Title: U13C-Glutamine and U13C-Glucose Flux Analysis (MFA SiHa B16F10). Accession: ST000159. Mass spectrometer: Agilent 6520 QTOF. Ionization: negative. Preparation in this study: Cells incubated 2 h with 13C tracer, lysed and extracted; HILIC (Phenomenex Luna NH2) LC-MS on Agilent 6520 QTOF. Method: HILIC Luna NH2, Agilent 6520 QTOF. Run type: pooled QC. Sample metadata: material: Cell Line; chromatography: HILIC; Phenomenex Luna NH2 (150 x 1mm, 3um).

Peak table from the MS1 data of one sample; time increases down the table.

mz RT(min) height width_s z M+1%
264.008 22.84 1.6e3 44 - -
839.745 22.84 1.5e3 116 - -
621.826 22.87 3.1e3 203 - -
275.108 22.87 1.7e3 125 - -
742.758 22.87 1.6e3 98 - -
483.881 22.87 1.2e3 74 - -
561.823 22.89 1.8e3 7 - -
198.955 22.89 1.6e3 22 - -
516.825 22.91 1.7e3 24 - -
270.932 22.92 2.4e3 17 - -
503.836 22.94 1.3e3 93 - -
785.766 22.94 1.2e3 71 - -
195.034 22.96 1.5e3 37 - -
486.803 22.96 1.4e3 44 - -
603.816 22.97 1.5e3 150 - -
664.782 22.97 1.4e3 105 - -
339.898 22.99 4.2e3 176 - -
786.765 22.99 1.5e3 14 - -
459.835 22.99 1.2e3 17 - -
941.720 22.99 1.2e3 188 - -
390.966 23.01 1.3e3 29 - -
422.863 23.02 1.7e3 242 - -
778.775 23.04 1.5e3 127 1 61
582.811 23.04 1.4e3 92 - -
803.772 23.04 1.3e3 149 - -
538.945 23.04 1.2e3 74 - -
400.863 23.06 2.0e3 127 - -
192.070 23.06 1.2e3 28 - -
450.786 23.07 1.9e3 9 - -
150.945 23.07 1.2e3 16 - -
438.885 23.09 1.5e3 15 - -
725.795 23.09 1.2e3 116 - -
195.036 23.11 1.6e3 7 - -
516.800 23.11 1.6e3 9 - -
551.803 23.11 1.4e3 11 - -
698.770 23.11 1.4e3 19 - -
272.884 23.12 1.9e3 8 - -
804.768 23.14 1.8e3 246 - -
276.926 23.14 1.6e3 11 - -
356.849 23.14 1.3e3 98 - -
674.802 23.14 1.2e3 8 - -
545.846 23.16 1.5e3 113 - -
595.801 23.17 2.3e3 9 - -
864.740 23.17 2.0e3 296 - -
345.013 23.17 1.6e3 16 - -
285.098 23.17 1.4e3 9 - -
837.746 23.17 1.4e3 250 - -
452.820 23.19 2.7e3 15 - -
358.880 23.19 2.0e3 153 - -
193.054 23.19 1.5e3 20 - -
195.034 23.19 1.3e3 51 - -
700.799 23.21 3.8e3 334 - -
276.930 23.21 1.6e3 10 - -
598.829 23.21 1.5e3 12 - -
332.879 23.22 2.4e3 32 - -
450.794 23.22 1.9e3 9 - -
684.788 23.24 2.2e3 323 1 51
208.070 23.24 1.6e3 14 - -
812.748 23.24 1.2e3 46 - -
410.827 23.26 1.2e3 119 - -
522.846 23.26 1.2e3 31 - -
313.900 23.26 1.2e3 142 - -
787.762 23.27 1.3e3 83 - -
516.830 23.29 1.8e3 16 - -
698.764 23.29 1.4e3 26 - -
307.079 23.31 1.7e3 21 - -
605.813 23.31 1.2e3 135 - -
350.911 23.31 1.2e3 14 - -
198.955 23.32 1.4e3 9 - -
350.915 23.32 1.3e3 13 - -
735.771 23.34 1.7e3 102 - -
840.743 23.34 1.3e3 227 - -
235.924 23.34 1.2e3 39 - -
196.906 23.36 4.1e3 158 - -
450.796 23.36 1.7e3 6 - -
562.835 23.36 1.5e3 37 - -
271.881 23.36 1.3e3 50 - -
296.887 23.37 1.3e3 9 - -
630.793 23.37 1.2e3 30 - -
805.771 23.39 1.3e3 122 - -
699.797 23.41 2.6e3 224 - -
276.928 23.41 1.8e3 26 - -
452.824 23.42 2.4e3 95 - -
381.906 23.42 2.0e3 83 - -
450.803 23.42 1.5e3 5 - -
196.993 23.42 1.3e3 22 - -
672.752 23.42 1.2e3 75 - -
138.985 23.42 1.2e3 11 - -
314.880 23.44 3.1e3 80 - -
285.098 23.44 1.9e3 14 - -
708.779 23.44 1.2e3 118 - -
272.881 23.46 2.0e3 43 - -
434.831 23.46 1.4e3 22 - -
659.790 23.46 1.2e3 70 - -
332.882 23.47 2.5e3 47 - -
372.959 23.47 1.3e3 27 - -
641.782 23.47 1.3e3 72 - -
648.810 23.49 1.2e3 75 - -
254.954 23.51 1.4e3 9 - -
308.084 23.51 1.2e3 17 - -
556.807 23.52 1.5e3 60 - -
759.770 23.54 2.7e3 335 - -
762.766 23.54 1.9e3 275 - -
176.935 23.54 1.8e3 21 - -
942.717 23.54 1.5e3 282 - -
674.795 23.56 1.4e3 25 - -
672.758 23.56 1.2e3 15 - -
264.011 23.57 1.3e3 6 - -
683.790 23.61 3.0e3 292 - -
559.810 23.61 1.9e3 341 - -
400.859 23.62 1.9e3 12 - -
546.769 23.62 1.2e3 109 - -
863.743 23.64 1.4e3 250 - -
486.804 23.67 1.3e3 28 - -
362.899 23.71 1.5e3 17 - -
350.916 23.71 1.2e3 14 - -
330.898 23.72 1.8e3 17 - -
390.965 23.72 1.7e3 50 - -
254.957 23.72 1.7e3 14 - -
235.924 23.72 1.3e3 11 - -
285.098 23.74 1.4e3 7 - -
450.782 23.77 2.1e3 20 - -
198.956 23.77 1.6e3 44 - -
698.763 23.79 1.4e3 30 - -
417.873 23.81 1.4e3 75 - -
285.097 23.82 1.5e3 36 - -
408.828 23.84 3.1e3 217 - -
174.059 23.84 2.0e3 93 - -
702.799 23.84 1.8e3 163 - -
598.823 23.84 1.6e3 113 - -
265.006 23.84 1.3e3 55 - -
275.105 23.84 1.2e3 6 - -
438.887 23.86 1.4e3 33 - -
743.760 23.86 1.2e3 47 - -
212.912 23.87 1.7e3 21 - -
733.770 23.87 1.5e3 135 - -
176.941 23.89 2.0e3 10 - -
726.789 23.89 2.0e3 296 - -
362.896 23.89 1.5e3 70 - -
434.833 23.89 1.5e3 18 - -
177.042 23.89 1.4e3 17 - -
312.988 23.91 2.8e3 13 - -
355.853 23.91 1.4e3 17 - -
254.907 23.92 3.2e3 309 - -
597.823 23.92 2.1e3 103 - -
562.843 23.92 1.5e3 18 - -
372.960 23.92 1.4e3 12 - -
355.856 23.92 1.2e3 105 - -
196.906 23.94 4.1e3 77 - -
502.838 23.94 3.6e3 330 - -
312.838 23.94 1.5e3 24 - -
486.804 23.94 1.3e3 39 - -
382.907 23.94 1.2e3 24 - -
216.914 23.94 1.2e3 28 - -
561.822 23.96 1.7e3 51 - -
276.928 23.97 1.7e3 47 - -
193.055 23.97 1.6e3 70 - -
264.008 23.97 1.5e3 42 - -
760.768 23.99 3.9e3 337 - -
235.922 23.99 1.4e3 31 - -
296.883 24.01 1.8e3 87 - -
168.968 24.01 1.6e3 15 - -
556.808 24.02 1.2e3 32 - -
254.956 24.04 1.5e3 47 - -
581.814 24.06 2.4e3 299 - -
382.904 24.06 1.2e3 51 - -
330.894 24.07 2.0e3 18 - -
275.107 24.07 1.2e3 15 - -
450.796 24.09 1.8e3 10 - -
603.819 24.09 1.5e3 11 - -
598.827 24.09 1.4e3 18 - -
725.797 24.09 1.3e3 10 - -
556.802 24.09 1.2e3 17 - -
742.758 24.11 1.9e3 141 - -
272.881 24.12 1.9e3 27 - -
538.805 24.12 1.4e3 107 - -
340.896 24.16 2.0e3 83 - -
196.995 24.16 1.5e3 96 - -
562.834 24.16 1.4e3 18 - -
491.802 24.17 2.5e3 104 - -
176.937 24.17 1.8e3 15 - -
175.958 24.19 1.9e3 224 - -
312.837 24.19 1.5e3 19 - -
313.900 24.19 1.4e3 55 - -
702.796 24.19 1.4e3 50 - -
254.905 24.21 3.0e3 11 - -
674.795 24.21 1.6e3 34 - -
358.879 24.21 1.3e3 8 - -
275.106 24.22 1.5e3 10 - -
514.948 24.22 1.3e3 55 - -
374.854 24.24 3.2e3 47 - -
590.769 24.24 1.2e3 57 - -
177.037 24.24 1.2e3 8 - -
657.793 24.26 3.7e3 312 - -
314.881 24.27 3.0e3 38 - -
332.881 24.27 2.7e3 26 - -
272.885 24.27 1.8e3 10 - -
598.818 24.29 1.3e3 11 - -
434.840 24.29 1.2e3 8 - -
340.895 24.32 1.8e3 29 - -
459.831 24.32 1.8e3 161 - -
168.965 24.32 1.7e3 134 - -
285.095 24.32 1.4e3 13 - -
417.872 24.32 1.4e3 43 - -
212.915 24.32 1.4e3 15 - -
256.961 24.32 1.3e3 14 - -
259.922 24.34 4.2e3 81 - -
516.818 24.34 2.1e3 5 - -
320.888 24.34 1.6e3 64 - -
624.824 24.34 1.3e3 18 - -
708.782 24.36 1.3e3 8 - -
452.820 24.37 2.7e3 172 - -
595.802 24.37 2.6e3 47 - -
561.815 24.37 1.7e3 38 - -
358.878 24.37 1.5e3 8 - -
350.914 24.37 1.3e3 42 - -
639.784 24.41 3.4e3 329 - -
390.817 24.41 2.2e3 25 - -
195.034 24.41 1.2e3 15 - -
761.767 24.42 2.5e3 332 - -
332.882 24.42 2.3e3 32 - -
521.847 24.42 1.7e3 138 - -
538.806 24.42 1.6e3 170 - -
778.776 24.42 1.5e3 33 - -
285.101 24.42 1.4e3 6 - -
582.814 24.44 1.3e3 57 - -
275.109 24.46 1.3e3 14 - -
313.902 24.46 1.2e3 7 - -
555.813 24.46 1.2e3 36 - -
348.860 24.47 2.1e3 108 - -
516.815 24.47 2.0e3 6 - -
177.041 24.47 1.4e3 33 - -
664.778 24.47 1.2e3 28 - -
659.788 24.49 1.5e3 56 - -
312.836 24.51 1.4e3 9 - -
285.048 24.52 2.6e3 253 - -
392.850 24.52 2.2e3 135 - -
176.933 24.56 1.9e3 10 - -
433.834 24.56 1.3e3 14 - -
562.832 24.56 1.3e3 12 - -
597.819 24.57 2.2e3 106 - -
674.795 24.57 1.5e3 21 1 53
438.883 24.57 1.3e3 33 - -
640.783 24.59 2.6e3 268 - -
320.885 24.59 1.9e3 9 - -
358.882 24.59 1.6e3 79 - -
698.762 24.59 1.5e3 68 - -
195.032 24.59 1.5e3 23 - -
390.822 24.61 1.7e3 15 - -
276.926 24.61 1.6e3 30 - -
562.824 24.61 1.3e3 14 - -
313.900 24.61 1.2e3 9 - -
450.792 24.62 1.7e3 12 - -
486.804 24.69 1.5e3 38 - -
654.757 24.69 1.2e3 56 - -
193.055 24.71 1.4e3 31 - -
340.896 24.72 1.7e3 43 - -
272.882 24.72 1.7e3 24 - -
264.008 24.72 1.5e3 66 - -
400.863 24.76 2.0e3 201 - -
865.739 24.76 1.5e3 217 - -
516.818 24.77 2.1e3 12 - -
330.998 24.77 1.9e3 125 - -
434.831 24.77 1.4e3 14 - -
655.794 24.79 3.4e3 326 - -
450.934 24.79 1.2e3 25 - -
554.817 24.81 2.6e3 115 - -
450.795 24.81 1.9e3 9 - -
275.108 24.81 1.5e3 59 - -
319.891 24.84 1.9e3 11 - -
838.745 24.87 2.2e3 295 - -
390.815 24.87 1.7e3 36 - -
356.852 24.87 1.2e3 27 - -
595.800 24.89 2.9e3 23 - -
296.888 24.89 1.4e3 5 - -
254.955 24.89 1.3e3 10 - -
598.821 24.91 1.6e3 76 - -
272.882 24.91 1.4e3 12 - -
434.840 24.91 1.2e3 8 - -
576.821 24.92 1.7e3 231 - -
658.792 24.94 3.0e3 324 - -
512.796 24.94 1.8e3 26 - -
332.885 24.96 2.2e3 10 - -
270.934 24.96 1.7e3 25 - -
450.787 24.99 1.7e3 16 - -
285.097 24.99 1.6e3 72 - -
330.896 24.99 1.6e3 31 - -
555.813 24.99 1.4e3 40 - -
674.784 24.99 1.4e3 8 - -
673.780 25.02 1.2e3 27 - -
314.880 25.04 3.4e3 39 - -
192.904 25.04 2.2e3 41 - -
331.000 25.04 2.0e3 16 - -
733.769 25.04 1.4e3 14 - -
543.848 25.04 1.2e3 37 - -
177.037 25.04 1.2e3 12 - -
374.854 25.06 3.0e3 61 - -
176.935 25.06 2.0e3 17 - -
674.790 25.06 1.7e3 56 - -
778.772 25.06 1.4e3 30 - -
332.881 25.09 2.5e3 22 - -
176.940 25.09 1.6e3 9 - -
193.056 25.09 1.4e3 22 - -
516.814 25.11 2.6e3 8 - -
562.830 25.11 1.3e3 27 - -
312.837 25.11 1.3e3 28 - -
698.759 25.12 1.7e3 75 - -
702.797 25.12 1.4e3 114 1 50
512.792 25.14 1.9e3 25 - -
177.040 25.14 1.4e3 36 - -
493.801 25.14 1.3e3 124 - -
438.879 25.14 1.2e3 7 - -
330.999 25.16 1.8e3 36 - -
296.888 25.16 1.4e3 9 - -
434.835 25.16 1.3e3 15 - -
174.059 25.17 1.9e3 73 - -
198.955 25.17 1.7e3 84 - -
562.819 25.17 1.3e3 18 - -
433.833 25.17 1.2e3 52 - -
399.864 25.21 4.3e3 315 - -
392.850 25.21 2.2e3 135 - -
561.812 25.21 1.7e3 52 - -
272.883 25.21 1.4e3 33 - -
208.936 25.21 1.2e3 33 - -
339.898 25.22 4.0e3 204 - -
450.794 25.22 1.6e3 9 - -
417.872 25.22 1.2e3 39 - -
659.791 25.24 1.3e3 124 - -
254.956 25.24 1.2e3 4 - -
168.965 25.26 1.7e3 60 - -
276.881 25.27 3.0e3 247 1 17
839.744 25.29 1.7e3 169 - -
235.923 25.29 1.4e3 84 - -
590.768 25.29 1.2e3 74 - -
314.883 25.31 3.1e3 7 - -
132.938 25.31 1.3e3 66 - -
486.807 25.32 1.3e3 20 - -
340.900 25.36 1.5e3 8 - -
358.884 25.36 1.4e3 13 - -
195.036 25.36 1.3e3 8 - -
673.770 25.36 1.2e3 37 - -
253.021 25.37 3.0e3 170 - -
176.936 25.37 1.6e3 12 - -
664.781 25.37 1.3e3 92 1 59
736.768 25.39 1.7e3 148 1 47
350.920 25.39 1.4e3 10 - -
450.934 25.39 1.2e3 50 - -
555.813 25.41 1.3e3 23 - -
313.900 25.42 1.8e3 54 - -
717.761 25.42 1.3e3 193 - -
699.797 25.44 2.1e3 31 - -
296.883 25.44 1.7e3 19 - -
270.934 25.47 1.5e3 29 - -
332.885 25.51 2.3e3 26 - -
709.774 25.51 1.3e3 90 - -
486.803 25.52 1.2e3 25 - -
450.792 25.54 1.7e3 36 - -
890.728 25.54 1.2e3 223 - -
330.849 25.56 3.0e3 79 - -
434.830 25.57 1.3e3 19 - -
372.962 25.57 1.3e3 11 - -
208.070 25.57 1.3e3 8 - -
544.845 25.59 1.6e3 80 1 34
742.757 25.59 1.5e3 91 - -
355.858 25.59 1.2e3 19 - -
637.787 25.61 3.1e3 329 - -
562.828 25.61 1.3e3 27 - -
350.913 25.61 1.3e3 7 - -
195.032 25.61 1.2e3 14 - -
276.930 25.62 1.7e3 29 - -
340.896 25.62 1.6e3 15 - -
512.796 25.64 1.8e3 43 - -
270.936 25.64 1.4e3 26 - -
254.956 25.64 1.3e3 23 - -
598.818 25.66 1.6e3 39 - -
193.054 25.66 1.3e3 14 - -
983.004 25.66 1.2e3 37 - -
551.803 25.67 2.2e3 15 - -
516.812 25.67 2.0e3 12 - -
390.815 25.67 1.5e3 10 - -
254.960 25.67 1.3e3 14 - -
350.919 25.67 1.2e3 6 - -
320.890 25.69 1.3e3 12 - -
259.924 25.71 3.2e3 7 - -
314.881 25.71 3.2e3 35 - -
168.968 25.72 1.4e3 7 - -
434.836 25.74 1.3e3 15 - -
356.853 25.74 1.2e3 16 - -
260.921 25.76 2.7e3 19 - -
381.907 25.76 1.4e3 41 - -
362.899 25.76 1.2e3 29 - -
272.883 25.76 1.2e3 59 - -
408.831 25.77 2.0e3 16 - -
285.099 25.77 1.6e3 27 - -
555.815 25.79 1.4e3 38 - -
330.897 25.81 1.5e3 21 - -
138.938 25.82 3.6e3 624 - -
355.856 25.82 1.6e3 48 - -
508.811 25.86 1.5e3 130 - -
582.811 25.86 1.2e3 64 - -
